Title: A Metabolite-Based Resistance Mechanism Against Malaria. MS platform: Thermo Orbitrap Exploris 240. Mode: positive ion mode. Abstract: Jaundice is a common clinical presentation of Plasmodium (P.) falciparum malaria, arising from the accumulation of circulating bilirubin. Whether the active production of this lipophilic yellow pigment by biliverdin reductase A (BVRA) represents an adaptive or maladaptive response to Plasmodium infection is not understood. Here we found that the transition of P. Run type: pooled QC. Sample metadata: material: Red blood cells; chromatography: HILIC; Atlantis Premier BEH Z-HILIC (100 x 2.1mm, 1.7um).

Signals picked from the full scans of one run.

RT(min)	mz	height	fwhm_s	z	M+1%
0.88	331.1646	2.5e5	4	-	-
0.88	273.1666	2.1e5	4	-	-
0.88	316.1174	2.1e5	4	-	-
0.88	312.2375	1.7e5	4	-	-
0.88	177.0906	1.7e5	4	-	-
0.88	240.0862	1.3e5	8	-	-
0.88	186.1485	1.3e5	4	-	-
0.88	230.1746	1.2e5	7	-	-
0.88	285.1228	1.0e5	4	-	-
0.88	540.2330	1.0e5	5	-	-
0.88	325.2479	9.6e4	4	-	-
0.88	395.1806	9.3e4	4	-	-
0.88	371.0996	8.4e4	4	-	-
0.88	524.2018	7.4e4	5	-	-
0.88	599.2486	7.4e4	4	-	-
0.88	734.5680	6.7e4	4	-	-
0.88	496.2072	6.4e4	4	-	-
0.88	155.1064	6.3e4	7	-	-
0.88	169.1220	5.6e4	6	-	-
0.88	287.1385	5.4e4	6	-	-
0.88	87.0802	5.1e4	6	-	-
0.89	237.1329	4.0e5	4	-	-
0.89	450.3569	2.8e5	5	-	-
0.89	210.1336	1.6e5	5	-	-
0.89	448.3412	1.5e5	6	-	-
0.89	313.1178	7.8e4	4	-	-
0.91	237.1693	5.3e5	4	-	-
0.91	298.1855	4.6e5	6	-	-
0.91	393.1650	4.3e5	5	-	-
0.91	254.1594	4.1e5	5	-	-
0.91	422.3258	3.3e5	4	-	-
0.91	412.3414	3.1e5	4	-	-
0.91	633.2543	2.8e5	5	1	30
0.91	401.2611	2.5e5	5	-	-
0.91	268.1751	2.3e5	4	-	-
0.91	116.1067	2.0e5	9	-	-
0.91	450.3780	2.0e5	5	-	-
0.91	244.1175	2.0e5	5	-	-
0.91	228.2681	1.9e5	7	-	-
0.91	370.2944	1.7e5	4	-	-
0.91	210.1121	1.7e5	10	-	-
0.91	358.2429	1.7e5	4	-	-
0.91	423.2743	1.5e5	5	-	-
0.91	312.2012	1.4e5	3	-	-
0.91	512.2017	1.3e5	4	-	-
0.91	678.4688	1.2e5	5	-	-
0.91	407.1805	1.2e5	7	-	-
0.91	183.1488	1.2e5	4	-	-
0.91	87.0438	1.1e5	5	-	-
0.92	391.1494	5.2e5	3	-	-
0.92	302.1018	5.2e5	4	-	-
0.92	675.5423	4.8e5	4	-	-
0.92	226.1070	4.8e5	3	-	-
0.92	363.1545	4.7e5	3	1	25
0.92	316.2113	4.5e5	5	-	-
0.92	238.1646	4.4e5	4	-	-
0.92	193.1431	4.4e5	4	-	-
0.92	170.1173	4.3e5	4	-	-
0.92	287.0804	4.2e5	4	-	-
0.92	666.4332	4.1e5	3	-	-
0.92	223.1537	3.9e5	5	-	-
0.92	347.1230	3.8e5	3	-	-
0.92	622.4067	3.7e5	3	1	34
0.92	440.3364	3.5e5	4	-	-
0.92	214.1071	3.4e5	4	-	-
0.92	636.4225	3.2e5	4	-	-
0.92	328.2324	3.1e5	4	-	-
0.92	228.2318	3.1e5	3	-	-
0.92	212.1641	3.0e5	6	-	-
0.92	696.4360	2.7e5	4	-	-
0.92	606.3680	2.6e5	3	-	-
0.92	349.1388	2.4e5	3	-	-
0.92	379.1493	2.3e5	3	-	-
0.92	409.1598	2.2e5	3	-	-
0.92	701.5582	2.2e5	4	-	-
0.92	379.2482	1.7e5	4	-	-
0.92	317.1491	1.7e5	3	-	-
0.92	232.1179	1.6e5	4	-	-
0.92	562.3426	1.5e5	4	-	-
0.92	222.1484	1.4e5	6	-	-
0.92	154.0859	1.1e5	6	-	-
0.92	175.0962	9.1e4	4	-	-
0.92	215.1251	8.3e4	6	-	-
0.92	184.1329	7.9e4	8	-	-
0.92	738.4465	6.8e4	5	-	-
0.92	474.2902	6.7e4	4	-	-
0.94	198.1598	4.4e5	4	-	-
0.94	186.9807	3.9e5	8	-	-
0.94	192.9760	3.3e5	4	-	-
0.94	298.0964	3.3e5	3	-	-
0.94	188.1278	2.7e5	3	-	-
0.94	125.1071	2.5e5	6	-	-
0.94	122.0962	2.3e5	4	-	-
0.94	181.9880	2.2e5	6	-	-
0.94	261.1114	2.1e5	4	-	-
0.94	197.1265	1.8e5	3	-	-
0.94	139.1228	1.6e5	7	-	-
0.94	689.5583	1.6e5	4	-	-
0.94	542.2058	1.6e5	3	-	-
0.94	258.1697	1.5e5	4	-	-
0.94	227.1751	1.4e5	4	-	-
0.94	247.1731	1.4e5	3	-	-
0.94	584.3553	1.3e5	5	-	-
0.94	202.1419	1.3e5	7	-	-
0.94	178.1224	1.2e5	4	-	-
0.94	694.4201	1.1e5	4	-	-
0.95	190.9791	4.8e5	4	-	-
0.95	132.1017	2.9e5	22	-	-
0.95	102.1275	2.7e5	14	-	-
0.95	243.2792	1.8e5	4	-	-
0.95	223.9881	1.0e5	6	-	-
0.95	494.8109	5.5e4	13	-	-
0.97	97.0758	2.4e5	11	-	-
0.97	100.1118	2.4e5	12	-	-
0.97	90.0547	2.1e5	70	-	-
0.97	90.0911	1.2e5	19	-	-
0.97	225.1265	7.4e4	9	-	-
0.97	217.0851	6.7e4	7	-	-
0.97	388.3164	6.4e4	18	-	-
0.97	73.0759	6.1e4	11	-	-
0.97	143.9587	5.5e4	5	-	-
0.97	293.1491	5.4e4	6	-	-
0.98	168.1228	2.9e5	10	1	8
0.98	118.0860	2.4e5	19	-	-
0.98	189.0521	2.1e5	10	-	-
0.98	118.1224	7.0e4	7	-	-
0.98	129.1020	5.8e4	10	-	-
1.00	69.0446	5.6e4	20	-	-
1.03	150.0547	5.3e5	10	1	8
1.05	240.1609	8.0e4	13	-	-
1.05	172.9767	5.9e4	8	-	-
1.06	196.1540	1.6e5	8	-	-
1.08	85.0758	5.4e5	5	-	-
1.08	232.1539	1.7e5	8	1	10
1.08	124.0867	7.1e4	6	-	-
1.08	243.1825	6.1e4	9	2	25
1.09	123.0551	4.8e5	18	-	-
1.09	97.0394	2.2e5	10	1	5
1.09	175.0863	2.1e5	12	1	14
1.17	113.1071	1.7e5	34	-	-
1.17	101.0707	1.4e5	9	-	-
1.19	111.0915	4.7e5	4	-	-
1.20	60.0442	2.4e5	7	-	-
1.20	139.1227	9.1e4	22	-	-
1.22	74.0599	3.5e5	15	-	-
1.22	98.0710	3.5e5	4	-	-
1.22	88.0755	2.5e5	6	-	-
1.22	113.0707	1.5e5	4	-	-
1.22	131.0812	1.1e5	4	-	-
1.22	124.0867	8.1e4	6	-	-
1.25	111.0914	5.4e5	4	-	-
1.25	375.3211	1.7e5	19	1	25
1.25	115.1227	1.0e5	18	-	-
1.28	60.0442	3.4e5	13	-	-
1.31	708.5101	2.7e5	23	1	51
1.31	364.3415	7.1e4	31	-	-
1.32	88.0755	2.1e5	15	-	-
1.34	360.3619	8.1e4	30	1	29
1.35	131.0812	3.9e5	7	-	-
1.35	101.0707	2.8e5	8	-	-
1.37	253.2634	9.4e4	18	1	25
1.37	146.9801	9.2e4	12	-	-
1.39	144.9819	1.7e5	11	-	-
1.39	310.2218	6.8e4	7	-	-
1.40	81.0445	5.1e5	6	-	-
1.40	101.0707	4.0e5	11	-	-
1.40	99.0550	2.2e5	6	-	-
1.40	239.1057	2.1e5	4	-	-
1.40	388.2535	1.9e5	16	1	19
1.40	140.0816	1.8e5	7	-	-
1.40	432.2796	1.3e5	11	1	24
1.40	127.0863	1.1e5	7	-	-
1.40	122.0710	1.0e5	15	-	-
1.40	95.0601	9.8e4	6	-	-
1.40	476.3057	8.3e4	17	1	27
1.40	96.0680	8.2e4	10	-	-
1.40	332.1381	8.1e4	15	-	-
1.40	68.0493	7.4e4	13	-	-
1.40	99.0744	7.3e4	12	-	-
1.40	103.0863	6.3e4	7	-	-
1.40	520.3318	5.8e4	14	-	-
1.40	71.0602	5.5e4	12	-	-
1.42	212.0914	4.1e5	3	-	-
1.42	344.2273	3.0e5	9	1	16
1.42	283.1746	2.4e5	6	-	-
1.42	393.1650	2.3e5	4	1	22
1.42	198.0757	2.3e5	4	-	-
1.42	328.2324	1.5e5	6	-	-
1.42	354.2480	6.2e4	5	-	-
1.43	361.1388	5.0e5	3	-	-
1.43	170.1173	3.3e5	4	-	-
1.43	414.3570	2.6e5	5	1	25
1.43	167.1540	2.2e5	5	-	-
1.43	261.1304	2.2e5	3	-	-
1.43	188.1278	1.9e5	4	-	-
1.43	654.1312	1.8e5	5	1	41
1.43	315.1334	1.5e5	5	1	26
1.43	619.1627	1.3e5	6	1	50
1.43	318.2997	1.3e5	4	-	-
1.43	214.2526	8.8e4	10	-	-
